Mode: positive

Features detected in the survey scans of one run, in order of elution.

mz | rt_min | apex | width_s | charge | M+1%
102.090 | 8.28 | 5.0e0 | 9 | - | -
228.191 | 8.30 | 2.1e1 | 6 | - | -
124.963 | 8.30 | 1.3e1 | 8 | - | -
101.099 | 8.30 | 9.3e0 | 8 | - | -
184.923 | 8.32 | 2.4e1 | 24 | - | -
241.878 | 8.32 | 2.1e1 | 12 | - | -
149.931 | 8.32 | 1.7e1 | 7 | - | -
298.089 | 8.32 | 7.1e0 | 13 | - | -
267.899 | 8.33 | 1.5e1 | 14 | - | -
300.854 | 8.35 | 1.2e1 | 7 | - | -
482.820 | 8.35 | 5.3e0 | 8 | - | -
147.933 | 8.37 | 2.3e1 | 7 | - | -
520.166 | 8.37 | 5.4e0 | 6 | - | -
101.335 | 8.37 | 4.1e0 | 12 | - | -
135.970 | 8.38 | 2.9e1 | 123 | - | -
182.964 | 8.38 | 2.8e1 | 17 | - | -
244.885 | 8.38 | 1.2e1 | 8 | - | -
131.972 | 8.38 | 7.1e0 | 11 | - | -
523.160 | 8.38 | 6.6e0 | 6 | - | -
118.960 | 8.40 | 1.6e1 | 16 | - | -
153.124 | 8.40 | 1.3e1 | 14 | - | -
223.988 | 8.40 | 8.8e0 | 11 | - | -
101.226 | 8.40 | 7.1e0 | 5 | - | -
187.922 | 8.42 | 2.9e1 | 11 | - | -
124.959 | 8.42 | 1.8e1 | 8 | - | -
153.956 | 8.42 | 1.7e1 | 16 | - | -
103.961 | 8.42 | 1.5e1 | 9 | - | -
158.002 | 8.42 | 1.5e1 | 9 | - | -
101.063 | 8.42 | 1.3e1 | 7 | - | -
201.013 | 8.42 | 6.1e0 | 8 | - | -
302.856 | 8.43 | 1.1e1 | 9 | - | -
185.921 | 8.45 | 2.0e1 | 8 | - | -
189.928 | 8.45 | 1.4e1 | 6 | - | -
102.009 | 8.45 | 1.0e1 | 24 | - | -
100.232 | 8.47 | 7.1e0 | 9 | - | -
121.959 | 8.47 | 7.1e0 | 9 | - | -
410.778 | 8.47 | 6.2e0 | 10 | - | -
108.964 | 8.49 | 2.2e1 | 8 | - | -
116.970 | 8.49 | 1.9e1 | 10 | - | -
106.517 | 8.49 | 8.1e0 | 9 | - | -
